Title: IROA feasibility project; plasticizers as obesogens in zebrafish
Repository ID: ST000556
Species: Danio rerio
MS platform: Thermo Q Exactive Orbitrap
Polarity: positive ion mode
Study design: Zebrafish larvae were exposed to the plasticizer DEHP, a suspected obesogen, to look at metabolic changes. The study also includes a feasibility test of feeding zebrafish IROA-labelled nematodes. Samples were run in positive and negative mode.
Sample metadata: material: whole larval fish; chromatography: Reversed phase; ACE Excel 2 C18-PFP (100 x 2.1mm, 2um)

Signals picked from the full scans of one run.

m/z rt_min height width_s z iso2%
229.154 7.33 1.4e5 2 1 -
161.064 7.33 1.1e5 2 2 -
328.232 7.33 6.6e4 2 1 -
223.093 7.34 2.3e5 2 1 -
183.101 7.34 8.0e4 2 - -
209.078 7.34 5.2e4 2 - -
168.065 7.34 4.8e4 2 - -
258.181 7.34 4.2e4 2 2 -
239.067 7.34 4.0e4 2 - -
102.062 7.34 3.7e4 5 - -
246.169 7.35 4.8e4 2 - -
146.980 7.36 1.8e5 20 1 -
102.006 7.36 3.8e4 8 - -
70.514 7.36 4.7e4 20 - -
83.536 7.37 9.7e4 4 - -
253.117 7.37 6.1e4 2 - -
139.123 7.38 7.6e4 2 - -
90.506 7.38 5.9e4 6 - -
216.515 7.39 4.2e4 2 - -
167.526 7.39 2.1e5 2 2 -
199.127 7.39 6.3e4 3 2 -
198.120 7.39 5.9e4 12 - -
380.050 7.40 2.9e5 2 1 -
196.026 7.40 1.9e5 2 2 -
180.051 7.40 1.2e5 2 2 -
111.541 7.40 1.0e5 3 - -
334.054 7.40 8.4e4 1 - -
190.036 7.40 6.9e4 2 - -
591.191 7.40 6.5e4 1 - -
232.154 7.40 6.5e4 2 - -
108.536 7.40 5.4e4 2 - -
341.156 7.40 5.4e4 1 - -
219.075 7.40 4.6e4 2 - -
613.171 7.40 4.6e4 1 - -
167.034 7.40 4.4e4 2 - -
218.066 7.40 4.2e4 2 - -
340.063 7.40 4.0e4 2 - -
99.557 7.40 3.6e4 3 - -
302.194 7.40 1.1e5 2 1 -
222.148 7.41 8.3e4 2 1 -
154.990 7.42 9.3e4 234 - -
225.109 7.42 7.8e4 22 1 -
90.507 7.43 5.2e4 5 - -
186.019 7.43 5.3e4 81 - -
280.128 7.43 4.5e4 2 - -
90.521 7.44 9.1e4 2 - -
113.096 7.44 4.5e4 3 - -
83.037 7.45 6.4e4 1 - -
314.179 7.45 5.0e4 2 - -
319.136 7.45 3.7e4 2 - -
99.014 7.46 9.8e4 4 - -
77.999 7.46 6.7e4 9 - -
83.517 7.47 5.9e4 37 - -
90.548 7.48 9.6e4 11 - -
83.037 7.48 6.9e4 2 - -
102.060 7.48 4.7e4 10 - -
70.514 7.48 5.4e4 4 - -
223.107 7.49 1.5e5 2 1 -
90.521 7.49 1.1e5 1 - -
83.536 7.49 8.3e4 2 - -
77.999 7.50 6.1e4 10 - -
96.526 7.50 5.1e4 81 - -
299.146 7.50 4.1e4 2 - -
136.112 7.51 6.0e4 3 - -
83.037 7.51 7.2e4 6 - -
170.081 7.51 5.4e4 2 - -
99.014 7.52 1.1e5 11 - -
218.984 7.52 5.3e4 84 - -
99.044 7.52 3.9e4 3 - -
197.078 7.52 6.5e4 2 - -
157.086 7.52 4.2e4 4 - -
89.507 7.53 1.9e5 67 - -
102.091 7.53 4.5e4 10 - -
91.528 7.53 3.7e4 14 - -
159.065 7.54 7.1e4 2 - -
239.125 7.54 4.8e4 2 - -
349.183 7.54 2.1e5 2 1 -
327.200 7.54 1.6e5 2 1 -
361.232 7.54 9.4e4 2 2 -
171.065 7.54 8.5e4 2 - -
183.077 7.54 4.5e4 2 - -
70.514 7.54 4.4e4 6 - -
236.110 7.54 4.0e4 3 - -
244.128 7.55 9.8e4 2 - -
302.177 7.55 7.3e4 2 2 -
138.122 7.55 7.0e4 2 - -
228.133 7.56 1.9e5 2 - -
259.171 7.56 9.4e4 2 2 -
220.116 7.56 8.9e4 2 1 -
313.162 7.56 5.3e4 2 - -
132.102 7.56 3.9e4 2 - -
116.107 7.56 4.9e4 3 - -
102.063 7.56 3.6e4 3 - -
294.083 7.57 2.1e5 2 1 -
123.554 7.57 6.8e4 8 - -
150.120 7.57 6.4e4 9 - -
196.037 7.57 5.3e4 2 - -
135.062 7.57 4.3e4 8 - -
73.065 7.58 1.2e5 10 - -
172.102 7.58 1.1e5 9 1 -
90.507 7.58 5.1e4 4 - -
187.032 7.58 3.7e4 2 - -
102.007 7.58 4.4e4 6 - -
194.175 7.58 1.4e5 9 - -
117.091 7.58 1.0e5 9 - -
166.144 7.58 7.7e4 10 1 -
131.106 7.59 1.2e5 9 - -
119.013 7.59 5.3e4 56 - -
230.150 7.59 4.8e4 2 - -
215.125 7.60 8.3e4 4 - -
243.182 7.60 5.1e4 3 - -
154.052 7.60 4.0e4 2 - -
157.170 7.60 3.7e4 64 - -
127.075 7.60 3.7e4 6 - -
169.086 7.61 3.0e5 2 1 -
209.078 7.61 1.4e5 2 1 -
204.122 7.61 8.0e4 2 - -
187.097 7.61 3.7e4 2 - -
90.548 7.61 9.5e4 4 - -
109.065 7.61 3.7e4 2 - -
152.947 7.62 5.3e4 121 - -
102.061 7.62 5.2e4 3 - -
130.509 7.62 4.3e4 47 - -
264.141 7.62 7.1e4 2 - -
195.099 7.62 4.3e4 4 - -
102.008 7.62 3.8e4 3 - -
257.147 7.63 5.3e4 1 - -
123.049 7.63 5.1e4 1 - -
109.522 7.64 6.1e4 41 - -
225.108 7.64 4.7e4 2 - -
90.020 7.64 3.7e4 1 - -
313.162 7.64 1.4e5 1 - -
173.030 7.64 6.3e4 98 - -
123.080 7.64 4.7e4 9 - -
99.557 7.64 4.4e4 3 - -
153.555 7.64 4.4e4 1 - -
171.005 7.64 3.7e4 56 - -
100.533 7.64 3.6e4 5 - -
76.030 7.64 1.8e5 1 - -
144.049 7.64 1.2e5 1 - -
148.072 7.64 5.4e4 2 - -
293.073 7.64 4.6e4 1 - -
193.100 7.65 2.3e5 1 - -
108.536 7.65 2.2e5 3 - -
173.079 7.65 8.6e4 1 - -
91.542 7.65 7.1e4 3 - -
123.040 7.65 6.8e4 52 - -
117.066 7.65 5.5e4 2 - -
72.009 7.65 4.2e4 1 - -
147.099 7.65 2.2e5 2 - -
215.802 7.65 1.9e5 1 - -
146.091 7.65 1.8e5 2 - -
75.030 7.65 1.7e5 1 - -
126.990 7.65 1.2e5 4 - -
168.121 7.65 1.1e5 2 - -
445.222 7.65 1.0e5 2 - -
207.803 7.65 9.6e4 1 - -
90.507 7.65 7.0e4 3 - -
430.258 7.65 2.8e5 2 - -
153.054 7.65 2.6e5 2 - -
200.104 7.65 2.2e5 2 - -
292.067 7.65 1.9e5 2 - -
453.241 7.65 1.7e5 2 - -
224.111 7.65 1.6e5 2 - -
229.092 7.65 1.2e5 2 - -
252.078 7.65 8.2e4 2 - -
97.028 7.65 4.9e4 4 - -
163.095 7.66 2.6e5 2 - -
117.057 7.66 2.2e5 2 - -
124.084 7.66 2.2e5 2 - -
227.080 7.66 2.0e5 2 - -
422.236 7.66 1.8e5 2 - -
181.096 7.66 1.7e5 2 - -
138.091 7.66 1.3e5 2 - -
167.109 7.66 1.2e5 2 - -
164.561 7.66 1.1e5 2 - -
469.206 7.66 8.3e4 3 - -
358.204 7.66 7.8e4 1 - -
84.057 7.66 4.9e4 3 - -
96.061 7.66 3.6e4 2 - -
119.071 7.66 3.1e5 2 - -
246.073 7.66 3.0e5 2 - -
232.130 7.66 2.8e5 2 - -
168.571 7.66 2.3e5 2 - -
197.101 7.66 2.3e5 2 - -
260.098 7.66 1.6e5 2 - -
211.117 7.66 1.4e5 2 - -
154.087 7.66 1.1e5 1 - -
152.098 7.66 1.0e5 2 - -
145.554 7.66 8.9e4 1 - -
461.188 7.66 8.7e4 1 - -
253.084 7.66 6.3e4 2 - -
168.116 7.66 3.7e4 2 - -
395.409 7.66 1.1e5 68 - -
248.123 7.66 9.9e4 2 - -
227.129 7.66 8.6e4 1 - -
420.223 7.66 8.2e4 2 - -
81.014 7.66 7.0e4 2 - -
156.561 7.66 6.7e4 2 - -
111.541 7.67 2.9e5 4 - -
168.093 7.67 9.6e4 1 - -
143.040 7.67 9.3e4 32 - -
140.107 7.67 6.5e4 2 - -
85.076 7.67 7.2e4 9 - -
193.143 7.67 8.0e4 3 - -
194.175 7.67 4.7e4 3 - -
161.003 7.67 4.7e4 41 - -
236.110 7.67 3.6e4 2 - -
101.527 7.68 2.3e5 5 - -
132.809 7.68 2.0e5 70 - -
89.507 7.68 2.0e5 8 - -
113.035 7.68 7.6e4 4 - -
88.525 7.68 5.5e4 1 - -
99.014 7.68 1.2e5 14 - -
83.536 7.68 1.0e5 9 - -
79.520 7.68 7.0e4 13 - -
100.529 7.68 6.7e4 3 - -
244.129 7.68 6.2e4 1 - -
108.517 7.68 5.8e4 2 - -
74.060 7.69 1.5e5 30 - -
257.147 7.69 6.4e4 1 - -
90.506 7.69 5.3e4 2 - -
97.514 7.69 1.3e5 51 - -
281.135 7.69 9.3e4 2 1 -
156.042 7.71 2.5e5 49 - -
83.037 7.71 7.4e4 5 - -
195.099 7.71 3.9e4 10 - -
124.076 7.71 2.0e5 2 1 -
393.207 7.71 1.3e5 2 1 -
272.159 7.71 1.3e5 2 - -
371.226 7.71 1.2e5 2 1 -
264.141 7.71 1.1e5 2 1 -
215.125 7.72 9.5e4 3 - -
195.968 7.72 4.8e4 27 - -
88.521 7.72 4.3e4 33 - -
329.156 7.72 8.3e4 4 1 -
70.514 7.72 4.5e4 3 - -
108.536 7.74 7.5e4 1 - -
99.505 7.74 4.1e4 3 - -
90.503 7.75 8.9e4 7 - -
73.532 7.75 6.2e4 23 - -
70.514 7.75 5.8e4 4 - -
239.088 7.75 4.1e4 2 - -
91.524 7.75 1.2e5 113 - -
281.135 7.75 7.8e4 2 - -
119.001 7.75 6.5e4 48 - -
111.117 7.75 6.0e4 2 - -
130.509 7.75 4.5e4 49 - -
177.957 7.75 4.5e4 50 - -
157.086 7.76 3.7e4 5 - -
83.517 7.76 5.5e4 7 - -
223.093 7.76 4.8e4 3 - -
116.071 7.77 4.4e4 74 - -
129.091 7.77 4.4e4 7 - -
82.022 7.79 1.5e5 32 - -
243.182 7.79 1.3e5 5 2 -
253.140 7.79 6.8e4 2 - -
239.125 7.80 3.6e4 4 - -
83.517 7.81 5.6e4 2 - -
83.537 7.81 7.4e4 2 - -
102.006 7.81 5.9e4 3 - -
204.138 7.81 4.0e4 2 - -
258.143 7.82 2.2e5 2 - -
89.507 7.82 1.9e5 6 - -
250.127 7.82 1.1e5 2 1 -
240.134 7.82 3.9e4 2 - -
90.503 7.82 9.4e4 6 - -
402.232 7.83 4.4e4 2 - -
224.127 7.83 3.8e4 4 - -
89.507 7.84 1.8e5 2 - -
127.075 7.85 8.8e4 3 - -
176.971 7.85 1.3e5 51 - -
141.044 7.85 7.2e4 2 - -
143.070 7.86 8.9e4 2 - -
125.059 7.86 7.3e4 13 - -
437.236 7.86 8.6e4 2 1 -
415.252 7.86 8.2e4 2 1 -
129.536 7.86 5.4e4 2 - -
267.120 7.87 2.6e5 2 1 -
227.128 7.87 1.3e5 2 1 -
297.129 7.87 8.5e4 3 1 -
73.532 7.87 6.4e4 20 - -
283.093 7.87 4.8e4 2 - -
262.165 7.87 3.6e4 2 - -
225.052 7.87 3.9e4 2 - -
169.086 7.88 2.7e5 2 1 -
204.122 7.88 1.8e5 2 1 -
187.097 7.88 5.2e4 3 - -
232.154 7.88 7.7e4 3 - -
221.170 7.88 3.8e4 5 2 -
155.154 7.89 1.2e5 5 1 -
223.093 7.89 5.9e4 4 - -
201.124 7.89 4.0e4 2 - -
199.987 7.90 2.7e5 217 - -
281.135 7.90 9.7e4 2 1 -
341.157 7.90 8.9e4 2 - -
183.101 7.90 6.7e4 7 1 -
79.520 7.90 6.2e4 28 - -
208.133 7.90 5.1e4 2 - -
218.984 7.90 5.1e4 49 - -
157.055 7.90 4.3e4 1 - -
177.567 7.90 3.7e4 2 - -
159.557 7.90 1.7e5 2 2 -
197.100 7.90 1.3e5 2 - -
323.084 7.90 5.9e4 2 - -
171.065 7.90 5.7e4 2 - -
241.143 7.90 3.7e4 2 - -
98.014 7.90 9.3e4 141 - -
309.130 7.90 6.9e4 2 1 -
108.536 7.90 5.7e4 2 - -
108.518 7.90 4.3e4 3 - -
239.125 7.91 8.9e4 2 1 -
99.557 7.91 4.0e4 3 - -
90.506 7.93 7.9e4 5 - -
89.507 7.93 2.0e5 7 - -
102.061 7.94 6.2e4 11 - -
146.151 7.94 4.1e4 22 - -
155.070 7.94 3.6e4 3 - -
228.133 7.94 7.9e4 2 - -
173.080 7.94 7.6e4 2 - -
220.116 7.94 4.1e4 2 - -
82.022 7.96 1.6e5 13 - -
70.514 7.96 4.5e4 17 - -
295.164 7.96 3.7e4 2 - -
225.109 7.96 4.6e4 2 - -
114.073 7.97 1.9e5 81 - -
90.507 7.97 5.9e4 4 - -
267.120 7.98 2.4e5 2 1 -
309.130 7.98 6.5e4 2 - -
283.094 7.98 3.9e4 2 - -
245.137 7.98 4.6e4 2 - -
337.088 7.99 6.5e4 3 1 -
211.094 7.99 5.4e4 3 - -
476.305 7.99 2.6e5 2 1 5
481.261 7.99 6.2e4 2 1 -
459.278 7.99 5.9e4 2 - -
83.517 8.00 6.2e4 9 - -
251.088 8.00 4.3e4 2 - -
90.503 8.01 9.0e4 5 - -
102.007 8.01 6.0e4 8 - -
267.120 8.03 2.4e5 2 1 -
167.034 8.03 1.7e5 2 1 -
144.021 8.03 1.4e5 2 - -
227.128 8.03 1.3e5 2 1 -
177.100 8.03 1.1e5 2 - -
271.115 8.03 9.0e4 3 - -
262.165 8.03 6.2e4 2 - -
283.094 8.03 4.6e4 2 - -
200.175 8.03 4.6e4 2 - -
86.060 8.03 4.0e4 4 - -
290.194 8.03 3.7e4 2 - -
99.044 8.03 6.7e4 3 - -
143.070 8.03 4.5e4 3 - -
153.026 8.03 4.4e4 3 - -
128.107 8.04 5.5e4 3 - -
197.078 8.04 2.3e5 2 1 -
229.146 8.04 1.6e5 2 1 -
157.086 8.04 8.0e4 3 - -
212.120 8.04 5.0e4 2 1 -
234.133 8.04 3.6e4 4 - -
239.088 8.05 1.1e5 2 1 -
182.107 8.05 8.7e4 3 2 -
82.022 8.05 1.6e5 6 - -
185.080 8.07 5.9e4 3 - -
341.157 8.07 4.6e4 6 1 -
297.166 8.07 3.6e4 2 - -
90.549 8.08 9.3e4 3 - -
309.130 8.08 8.0e4 4 1 -
102.061 8.08 6.3e4 8 - -
253.140 8.09 7.4e4 2 1 -
89.507 8.09 2.0e5 9 - -
83.517 8.09 6.4e4 14 - -
166.117 8.09 4.4e4 2 - -
271.115 8.10 1.6e5 2 1 -
90.507 8.10 6.1e4 3 - -
287.088 8.10 4.5e4 2 - -
269.135 8.10 1.3e5 3 1 11
520.332 8.11 1.6e5 2 1 -
253.104 8.11 5.9e4 2 - -
503.306 8.11 4.0e4 1 - -
525.287 8.11 4.0e4 2 - -
173.081 8.11 9.3e4 2 - -
109.101 8.11 6.7e4 5 - -
147.100 8.11 5.4e4 1 - -
127.112 8.11 7.0e4 5 - -
111.522 8.11 6.5e4 27 - -
75.029 8.11 4.6e4 1 - -
155.070 8.11 4.6e4 2 - -
133.144 8.11 3.8e4 7 - -
77.999 8.12 5.5e4 3 - -
172.106 8.12 5.4e4 2 - -
90.020 8.12 4.2e4 2 - -
229.130 8.12 7.4e4 2 - -
312.085 8.12 6.0e4 3 - -
170.561 8.12 5.4e4 2 2 -
285.131 8.12 3.6e4 2 - -
229.139 8.12 3.0e5 2 - -
111.541 8.12 1.9e5 3 - -
174.110 8.12 1.9e5 2 - -
183.141 8.12 1.9e5 2 - -
